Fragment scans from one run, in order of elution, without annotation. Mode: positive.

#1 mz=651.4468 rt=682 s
peak 175.1368 / 65
peak 417.2687 / 72
peak 424.2739 / 91
peak 453.2921 / 68
peak 475.3058 / 70
peak 482.3151 / 95
peak 497.3253 / 81
peak 511.3382 / 72
peak 562.3729 / 70
peak 648.4426 / 100

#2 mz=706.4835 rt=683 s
peak 389.2515 / 5
peak 409.2681 / 7
peak 438.2880 / 8
peak 447.2921 / 7
peak 467.3101 / 7
peak 496.3296 / 7
peak 505.3335 / 6
peak 621.4164 / 6
peak 679.4578 / 7
peak 706.4835 / 100

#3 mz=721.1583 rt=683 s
peak 117.0957 / 3
peak 402.2596 / 3
peak 431.2815 / 4
peak 438.2893 / 4
peak 447.2915 / 4
peak 460.3013 / 4
peak 489.3218 / 4
peak 665.4428 / 3
peak 679.4582 / 3
peak 721.1585 / 100

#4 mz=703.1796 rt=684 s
peak 389.2520 / 72
peak 409.2674 / 83
peak 438.2887 / 92
peak 447.2929 / 96
peak 467.3095 / 100
peak 496.3298 / 74
peak 505.3335 / 77
peak 563.3756 / 64
peak 621.4167 / 71
peak 679.4579 / 87

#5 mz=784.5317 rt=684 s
peak 117.0956 / 5
peak 438.2891 / 4
peak 447.2923 / 3
peak 468.3022 / 4
peak 496.3295 / 3
peak 497.3216 / 3
peak 505.3337 / 3
peak 526.3388 / 4
peak 555.3625 / 3
peak 784.5327 / 100

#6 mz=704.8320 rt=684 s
peak 389.2523 / 77
peak 409.2685 / 80
peak 438.2885 / 89
peak 447.2934 / 100
peak 467.3098 / 87
peak 496.3296 / 83
peak 505.3343 / 91
peak 563.3754 / 72
peak 621.4167 / 82
peak 679.4583 / 95

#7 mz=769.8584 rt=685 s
peak 175.1363 / 4
peak 417.2675 / 3
peak 446.2881 / 4
peak 447.2931 / 3
peak 475.3069 / 4
peak 504.3278 / 3
peak 505.3346 / 4
peak 533.3482 / 3
peak 721.1576 / 4
peak 769.8582 / 100

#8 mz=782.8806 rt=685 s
peak 99.0854 / 62
peak 117.0962 / 91
peak 175.1373 / 72
peak 438.2887 / 74
peak 447.2933 / 100
peak 468.3014 / 78
peak 497.3226 / 62
peak 526.3450 / 71
peak 555.3649 / 62
peak 737.5015 / 64

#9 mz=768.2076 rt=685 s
peak 117.0963 / 94
peak 175.1374 / 100
peak 438.2879 / 66
peak 475.3072 / 76
peak 504.3281 / 69
peak 505.3353 / 70
peak 679.4605 / 68
peak 720.8258 / 79
peak 721.1580 / 87
peak 737.5008 / 76

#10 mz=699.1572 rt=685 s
peak 117.0959 / 93
peak 389.2522 / 73
peak 409.2690 / 70
peak 438.2896 / 78
peak 447.2933 / 100
peak 467.3116 / 62
peak 505.3357 / 90
peak 563.3749 / 81
peak 621.4152 / 70
peak 679.4580 / 70

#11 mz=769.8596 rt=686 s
peak 117.0954 / 5
peak 175.1366 / 3
peak 417.2662 / 4
peak 438.2922 / 4
peak 446.2867 / 4
peak 447.2923 / 4
peak 467.3123 / 4
peak 475.3072 / 5
peak 504.3315 / 4
peak 769.8600 / 100

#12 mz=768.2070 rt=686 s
peak 117.0966 / 100
peak 157.1282 / 53
peak 175.1365 / 70
peak 389.2523 / 50
peak 438.2888 / 61
peak 446.2876 / 53
peak 467.3111 / 49
peak 475.3080 / 51
peak 720.8298 / 51
peak 737.5022 / 58

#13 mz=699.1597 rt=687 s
peak 117.0961 / 90
peak 389.2523 / 76
peak 409.2694 / 86
peak 438.2899 / 89
peak 447.2938 / 100
peak 467.3103 / 79
peak 505.3360 / 99
peak 563.3777 / 83
peak 621.4189 / 82
peak 679.4604 / 86

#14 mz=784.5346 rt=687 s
peak 117.0966 / 4
peak 175.1375 / 5
peak 409.2660 / 3
peak 438.2921 / 4
peak 439.2805 / 4
peak 468.3018 / 4
peak 497.3202 / 4
peak 555.3629 / 4
peak 737.5037 / 4
peak 784.5359 / 100

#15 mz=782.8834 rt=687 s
peak 117.0965 / 96
peak 175.1372 / 81
peak 409.2699 / 79
peak 447.2949 / 97
peak 468.2995 / 96
peak 497.3201 / 78
peak 555.3645 / 76
peak 621.4142 / 89
peak 679.4624 / 100
peak 737.4966 / 77

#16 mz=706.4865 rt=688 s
peak 389.2535 / 5
peak 409.2694 / 6
peak 438.2907 / 6
peak 447.2946 / 6
peak 467.3111 / 6
peak 496.3320 / 5
peak 505.3366 / 5
peak 621.4196 / 5
peak 679.4611 / 6
peak 706.4864 / 100

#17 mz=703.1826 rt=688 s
peak 389.2527 / 74
peak 409.2696 / 87
peak 438.2899 / 100
peak 447.2947 / 99
peak 467.3111 / 91
peak 496.3313 / 89
peak 505.3371 / 82
peak 563.3776 / 72
peak 621.4193 / 77
peak 679.4603 / 98

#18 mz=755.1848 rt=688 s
peak 117.0959 / 6
peak 409.2710 / 5
peak 424.2760 / 4
peak 453.2969 / 4
peak 482.3160 / 5
peak 511.3359 / 4
peak 706.1545 / 5
peak 706.4866 / 8
peak 706.8194 / 6
peak 755.1844 / 100

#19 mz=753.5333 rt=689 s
peak 117.0963 / 67
peak 424.2735 / 49
peak 438.2889 / 47
peak 447.2948 / 41
peak 453.2965 / 45
peak 482.3164 / 49
peak 706.1505 / 89
peak 706.4853 / 100
peak 706.8208 / 56
peak 737.5010 / 50

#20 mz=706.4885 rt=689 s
peak 409.2706 / 5
peak 438.2920 / 6
peak 447.2963 / 6
peak 467.3131 / 6
peak 496.3329 / 5
peak 505.3375 / 5
peak 563.3792 / 5
peak 621.4217 / 5
peak 679.4633 / 6
peak 706.4888 / 100

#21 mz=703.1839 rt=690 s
peak 380.2506 / 64
peak 389.2550 / 69
peak 409.2706 / 72
peak 438.2918 / 100
peak 447.2955 / 91
peak 467.3122 / 84
peak 496.3338 / 77
peak 505.3379 / 71
peak 621.4213 / 74
peak 679.4633 / 82

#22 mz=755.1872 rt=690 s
peak 424.2760 / 4
peak 438.2931 / 4
peak 453.2994 / 5
peak 467.3144 / 4
peak 482.3187 / 4
peak 511.3408 / 4
peak 706.1554 / 5
peak 706.4915 / 7
peak 706.8243 / 4
peak 755.1879 / 100

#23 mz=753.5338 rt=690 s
peak 117.0970 / 76
peak 175.1378 / 72
peak 447.2963 / 68
peak 453.2993 / 72
peak 482.3148 / 78
peak 511.3385 / 66
peak 706.1530 / 98
peak 706.4899 / 100
peak 706.8240 / 72
peak 737.5067 / 65

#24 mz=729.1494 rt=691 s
peak 706.1543 / 85
peak 706.4875 / 100
peak 706.8240 / 63
peak 707.1561 / 31
peak 707.4935 / 13
peak 707.8257 / 5
peak 725.4966 / 19
peak 725.8353 / 24
peak 726.1695 / 20
peak 726.5026 / 9

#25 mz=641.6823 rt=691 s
peak 349.1841 / 4
peak 438.2901 / 4
peak 447.2850 / 3
peak 467.3107 / 4
peak 496.3301 / 4
peak 505.3296 / 5
peak 525.3538 / 4
peak 621.4174 / 4
peak 639.4108 / 4
peak 641.6825 / 100

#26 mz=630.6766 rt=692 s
peak 99.0877 / 3
peak 117.0970 / 3
peak 158.9697 / 3
peak 226.9548 / 3
peak 380.2482 / 3
peak 409.2697 / 4
peak 438.2823 / 3
peak 496.3327 / 3
peak 583.3903 / 3
peak 630.6747 / 100

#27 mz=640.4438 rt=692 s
peak 117.0966 / 57
peak 175.1365 / 71
peak 349.1846 / 55
peak 380.2497 / 63
peak 447.2878 / 100
peak 467.3144 / 54
peak 496.3323 / 66
peak 505.3266 / 62
peak 525.3548 / 56
peak 621.4069 / 55

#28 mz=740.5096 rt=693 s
peak 175.1378 / 5
peak 431.2820 / 5
peak 438.2913 / 6
peak 460.3040 / 6
peak 467.3110 / 5
peak 621.4209 / 5
peak 720.8298 / 8
peak 721.1617 / 7
peak 721.4957 / 6
peak 740.5104 / 100

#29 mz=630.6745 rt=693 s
peak 117.0960 / 4
peak 226.9544 / 8
peak 438.2931 / 4
peak 447.3000 / 3
peak 467.3126 / 4
peak 512.3303 / 3
peak 525.3550 / 3
peak 547.3601 / 3
peak 583.3975 / 3
peak 630.6746 / 100

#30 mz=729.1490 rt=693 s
peak 706.1533 / 100
peak 706.4879 / 98
peak 706.8225 / 71
peak 707.1570 / 33
peak 707.4908 / 16
peak 725.4985 / 53
peak 725.8350 / 82
peak 726.1693 / 60
peak 726.5024 / 27
peak 726.8364 / 11

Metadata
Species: Mus musculus
MS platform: impact
Time: day 28 post-infection
Latitude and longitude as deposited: 32.84 N, 117.26 W
Material: feces
Treatment: Trypanosoma cruzi infection (CL+Luc)
Extract: 50% methanol
Method: LC-MS C18 positive ESI, maXis Impact
Health: Chagas disease (infected)
Infection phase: post
Keywords: Chagas, fecal, Trypanosoma cruzi
Repository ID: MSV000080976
